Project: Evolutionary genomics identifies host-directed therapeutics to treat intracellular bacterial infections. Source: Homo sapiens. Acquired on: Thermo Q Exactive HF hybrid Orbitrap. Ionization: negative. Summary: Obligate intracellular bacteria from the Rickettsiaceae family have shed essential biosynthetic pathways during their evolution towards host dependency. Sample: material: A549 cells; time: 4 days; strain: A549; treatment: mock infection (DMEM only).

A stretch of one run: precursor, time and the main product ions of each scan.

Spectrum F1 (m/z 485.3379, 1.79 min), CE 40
#mass,Height
71.068,35
78.958,149
79.879,37
107.879,41
140.011,57
162.945,37
196.037,92
288.292,999
301.781,75
301.819,41
485.339,342

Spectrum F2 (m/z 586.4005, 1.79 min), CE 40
#mass,Height
78.958,212
287.287,999
301.784,303
326.062,191
512.364,838
541.962,201

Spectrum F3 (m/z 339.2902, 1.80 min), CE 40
#mass,Height
111.914,69
183.012,239
206.984,68
301.786,205
320.193,65
339.290,999

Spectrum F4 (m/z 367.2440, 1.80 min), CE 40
#mass,Height
151.021,701
254.920,737
301.772,999
301.809,837

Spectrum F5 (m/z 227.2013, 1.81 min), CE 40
#mass,Height
209.190,7
227.201,999

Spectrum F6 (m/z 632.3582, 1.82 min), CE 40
#mass,Height
59.013,408
271.709,261
301.794,413
305.248,999
379.375,243
558.317,475

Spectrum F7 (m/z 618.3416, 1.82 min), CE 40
#mass,Height
136.622,316
188.508,369
244.972,309
301.793,580
305.248,999

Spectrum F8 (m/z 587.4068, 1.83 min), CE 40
#mass,Height
59.013,254
78.958,280
146.188,146
247.090,143
288.292,975
301.783,243
513.370,999

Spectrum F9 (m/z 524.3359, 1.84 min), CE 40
#mass,Height
78.958,925
131.059,73
152.995,374
168.042,127
211.007,85
224.069,301
239.238,165
301.795,145
355.872,94
359.815,94
437.266,162
463.275,81
464.313,999
503.665,82

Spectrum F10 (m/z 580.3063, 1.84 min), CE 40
#mass,Height
59.013,263
78.958,237
167.993,59
206.193,73
224.069,87
268.185,76
281.248,999
301.778,81
301.810,75
355.264,128
506.326,911

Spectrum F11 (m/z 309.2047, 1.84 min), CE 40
#mass,Height
59.013,201
96.959,224
181.089,63
227.201,999
301.784,71
302.338,63
309.207,173

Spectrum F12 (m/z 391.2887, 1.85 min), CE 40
#mass,Height
59.013,999
227.201,64
309.204,39
331.270,31

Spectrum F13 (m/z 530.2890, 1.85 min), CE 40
#mass,Height
59.013,55
60.926,47
78.958,180
102.030,45
140.012,112
222.242,55
241.087,50
242.041,60
301.779,85
305.248,999
392.716,51
401.063,56
530.293,74

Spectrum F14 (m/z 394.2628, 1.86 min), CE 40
#mass,Height
51.417,121
52.618,114
53.875,144
58.541,147
58.588,115
61.987,999
62.335,127
66.806,145
301.785,456
328.858,128

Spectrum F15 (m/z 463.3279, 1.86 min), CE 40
#mass,Height
59.013,999
70.951,225
72.912,287
154.068,224
301.782,445
459.485,261

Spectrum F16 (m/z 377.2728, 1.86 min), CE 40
#mass,Height
144.872,369
215.217,391
219.764,323
227.202,519
295.188,398
301.794,999
319.995,285

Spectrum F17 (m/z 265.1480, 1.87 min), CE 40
#mass,Height
56.405,42
61.456,31
79.128,44
96.959,934
100.919,35
265.148,999

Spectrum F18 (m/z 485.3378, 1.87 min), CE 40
#mass,Height
55.900,107
78.958,162
196.039,153
279.345,115
288.293,999
301.773,117
396.742,133
485.339,392

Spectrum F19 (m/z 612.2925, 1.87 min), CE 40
#mass,Height
70.949,165
75.021,188
85.024,209
90.963,195
170.850,214
301.796,356
305.247,999
308.018,207
343.861,228
530.287,581

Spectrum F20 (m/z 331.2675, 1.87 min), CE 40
#mass,Height
116.945,87
271.975,93
295.249,119
301.798,135
313.258,210
331.268,999

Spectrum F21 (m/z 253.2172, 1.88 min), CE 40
#mass,Height
183.177,20
253.217,999

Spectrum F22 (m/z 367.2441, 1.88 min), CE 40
#mass,Height
301.799,999
302.336,516
319.236,478

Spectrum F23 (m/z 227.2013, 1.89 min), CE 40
#mass,Height
164.950,5
227.201,999

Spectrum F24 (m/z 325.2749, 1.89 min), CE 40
#mass,Height
59.013,112
65.911,133
162.855,102
183.011,823
301.809,190
325.275,999

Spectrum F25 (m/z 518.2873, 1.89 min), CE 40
#mass,Height
54.970,133
78.958,780
140.011,172
149.852,115
154.919,101
196.037,223
239.237,145
270.831,119
301.786,194
436.284,999

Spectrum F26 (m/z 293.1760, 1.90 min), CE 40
#mass,Height
65.939,48
79.957,55
96.953,46
96.959,166
136.088,259
177.092,81
192.115,309
193.160,548
205.124,72
215.111,51
220.146,484
221.154,999
235.979,44
236.105,657
249.185,243
293.178,508

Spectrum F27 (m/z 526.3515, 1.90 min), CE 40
#mass,Height
78.958,626
94.917,35
117.042,34
129.832,38
168.043,153
181.986,38
216.935,36
301.776,59
301.808,37
377.247,129
420.257,36
466.330,999

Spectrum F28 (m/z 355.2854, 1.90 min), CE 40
#mass,Height
50.579,187
51.804,187
59.474,200
61.987,323
65.533,212
85.490,200
92.079,210
355.283,999

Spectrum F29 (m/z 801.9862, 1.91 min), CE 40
#mass,Height
61.987,999
62.084,36
301.791,108
471.933,52

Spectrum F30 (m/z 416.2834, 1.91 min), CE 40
#mass,Height
59.013,129
61.987,81
79.957,271
114.919,82
188.856,77
301.769,108
301.805,228
416.283,999

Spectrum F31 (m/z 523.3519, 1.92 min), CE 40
#mass,Height
78.958,625
118.845,259
145.990,265
225.876,311
260.225,279
301.774,999
301.818,483
306.332,313
466.331,938

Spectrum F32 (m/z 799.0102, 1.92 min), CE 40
#mass,Height
59.013,999
90.995,111
115.079,117
199.029,138
218.987,283
301.796,140
635.873,139

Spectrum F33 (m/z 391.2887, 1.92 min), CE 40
#mass,Height
59.013,999

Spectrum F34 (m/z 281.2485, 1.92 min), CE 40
#mass,Height
193.983,8
281.248,999

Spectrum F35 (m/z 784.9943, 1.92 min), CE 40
#mass,Height
63.915,810
70.414,781
95.671,761
181.675,999
315.889,799
650.987,856

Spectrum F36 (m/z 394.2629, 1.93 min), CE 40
#mass,Height
55.021,154
59.012,169
61.987,999
223.178,155
268.943,174

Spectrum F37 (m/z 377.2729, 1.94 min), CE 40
#mass,Height
60.988,387
78.958,551
104.997,400
301.807,999

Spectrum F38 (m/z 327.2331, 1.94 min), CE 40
#mass,Height
59.013,249
91.061,41
100.874,49
119.066,51
229.196,116
283.242,562
301.779,73
301.814,52
327.233,999

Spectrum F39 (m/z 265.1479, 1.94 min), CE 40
#mass,Height
51.939,40
84.999,42
96.959,811
230.182,42
238.177,46
255.953,51
265.148,999

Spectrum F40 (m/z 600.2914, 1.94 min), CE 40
#mass,Height
61.987,270
78.958,792
114.131,228
123.857,260
126.899,259
172.912,273
301.778,456
436.283,999

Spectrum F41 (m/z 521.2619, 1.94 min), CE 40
#mass,Height
56.954,340
61.987,495
78.958,999
92.903,334
179.076,325
301.792,479
436.284,958
521.258,561

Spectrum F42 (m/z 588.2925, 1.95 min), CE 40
#mass,Height
78.958,234
154.058,110
281.248,999
301.783,207
305.311,135
336.797,115
441.340,111
506.290,217

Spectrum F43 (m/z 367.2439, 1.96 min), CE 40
#mass,Height
64.075,831
128.995,917
151.173,949
202.987,924
301.779,999

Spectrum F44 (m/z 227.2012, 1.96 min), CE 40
#mass,Height
56.799,11
68.742,12
192.807,10
227.201,999

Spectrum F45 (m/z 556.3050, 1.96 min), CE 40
#mass,Height
76.010,190
78.958,298
160.056,203
186.812,215
284.708,241
301.807,359
331.265,999

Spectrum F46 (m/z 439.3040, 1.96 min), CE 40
#mass,Height
59.942,79
78.958,822
140.011,238
296.209,92
301.802,141
319.941,80
439.302,999

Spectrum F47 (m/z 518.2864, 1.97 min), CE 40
#mass,Height
51.899,172
62.009,189
78.958,771
226.142,223
255.790,187
301.772,238
301.806,386
378.704,200
436.282,999

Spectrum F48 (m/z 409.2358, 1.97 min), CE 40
#mass,Height
59.013,463
68.055,283
82.993,272
283.245,259
301.801,395
312.122,285
327.234,999
391.235,781

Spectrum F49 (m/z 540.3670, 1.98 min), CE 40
#mass,Height
59.013,294
59.083,158
78.958,611
122.149,179
301.807,228
466.332,999

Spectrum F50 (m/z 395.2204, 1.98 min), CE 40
#mass,Height
52.968,411
53.966,372
85.100,425
106.122,363
283.242,564
301.788,652
318.205,422
327.234,815
395.217,999

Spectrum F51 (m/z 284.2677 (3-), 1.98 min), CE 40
#mass,Height
72.790,150
79.196,170
117.654,181
198.055,154
238.845,151
284.270,999
301.793,289
311.857,175
382.059,170
529.548,169

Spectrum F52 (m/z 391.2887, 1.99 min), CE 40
#mass,Height
59.013,999
301.783,34

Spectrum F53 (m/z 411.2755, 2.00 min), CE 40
#mass,Height
50.675,168
59.013,999
60.267,161
66.160,185
86.987,191
93.765,177
96.835,172
184.795,208

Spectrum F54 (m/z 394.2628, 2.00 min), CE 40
#mass,Height
57.283,221
61.987,999
66.496,254
70.412,239
93.846,217
99.328,226
121.269,228
142.581,224
173.287,241
186.512,274
301.796,664
309.079,236

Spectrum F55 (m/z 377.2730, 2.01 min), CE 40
#mass,Height
65.928,370
160.884,411
175.065,395
283.158,389
301.783,999
301.817,579

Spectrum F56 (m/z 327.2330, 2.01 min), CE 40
#mass,Height
59.013,214
81.037,44
84.900,38
121.101,38
229.195,170
249.186,50
273.238,37
283.243,668
301.806,45
327.233,999

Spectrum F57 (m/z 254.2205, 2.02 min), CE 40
#mass,Height
67.036,58
99.998,62
156.851,61
254.221,999

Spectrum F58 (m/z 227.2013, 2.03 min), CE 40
#mass,Height
72.886,15
164.906,15
188.087,14
217.795,15
227.201,999

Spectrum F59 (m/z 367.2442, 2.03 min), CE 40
#mass,Height
53.827,577
54.835,525
82.315,649
111.394,652
195.644,736
301.787,999
305.964,577

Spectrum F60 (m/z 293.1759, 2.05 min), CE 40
#mass,Height
96.959,256
136.089,377
192.115,308
193.159,860
205.121,108
208.900,75
220.146,547
221.154,999
236.105,829
249.186,203
293.177,730

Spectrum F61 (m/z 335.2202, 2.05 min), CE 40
#mass,Height
59.013,88
137.074,82
194.898,89
253.217,999
301.793,123
333.146,87
335.220,216

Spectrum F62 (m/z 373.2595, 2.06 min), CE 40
#mass,Height
57.395,312
71.712,319
94.162,331
94.293,284
107.894,283
113.325,401
199.140,355
301.795,999

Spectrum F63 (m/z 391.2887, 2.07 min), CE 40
#mass,Height
59.013,999
301.781,31

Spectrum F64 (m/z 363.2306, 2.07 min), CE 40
#mass,Height
73.195,453
140.060,442
161.483,453
301.772,999
301.810,810

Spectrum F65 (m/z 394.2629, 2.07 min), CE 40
#mass,Height
61.987,999
101.008,183
299.148,185
301.791,343
383.258,161

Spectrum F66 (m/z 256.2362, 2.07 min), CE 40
#mass,Height
72.096,45
141.143,54
184.043,97
256.236,999

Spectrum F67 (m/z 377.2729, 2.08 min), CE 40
#mass,Height
181.837,489
216.275,430
301.789,999
304.984,417

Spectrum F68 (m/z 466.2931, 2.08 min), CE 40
#mass,Height
101.902,147
103.876,166
263.941,170
269.248,999
301.789,307
340.199,163
466.299,748

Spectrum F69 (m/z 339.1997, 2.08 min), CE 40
#mass,Height
183.012,403
217.973,108
339.199,999

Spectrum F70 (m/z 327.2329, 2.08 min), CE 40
#mass,Height
59.013,358
93.920,203
184.910,202
283.245,589
301.777,329
327.231,999

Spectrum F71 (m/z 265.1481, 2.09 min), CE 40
#mass,Height
59.626,44
63.675,42
70.011,36
96.959,999
103.821,44
123.415,48
151.502,48
265.148,843

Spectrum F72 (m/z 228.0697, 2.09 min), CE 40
#mass,Height
75.097,161
92.049,376
93.033,163
141.001,405
156.011,908
228.069,999

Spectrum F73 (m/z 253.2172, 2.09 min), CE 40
#mass,Height
193.011,5
253.217,999

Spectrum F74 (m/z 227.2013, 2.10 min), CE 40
#mass,Height
50.253,21
58.123,20
62.150,20
63.511,19
65.149,25
73.666,20
93.711,19
227.201,999
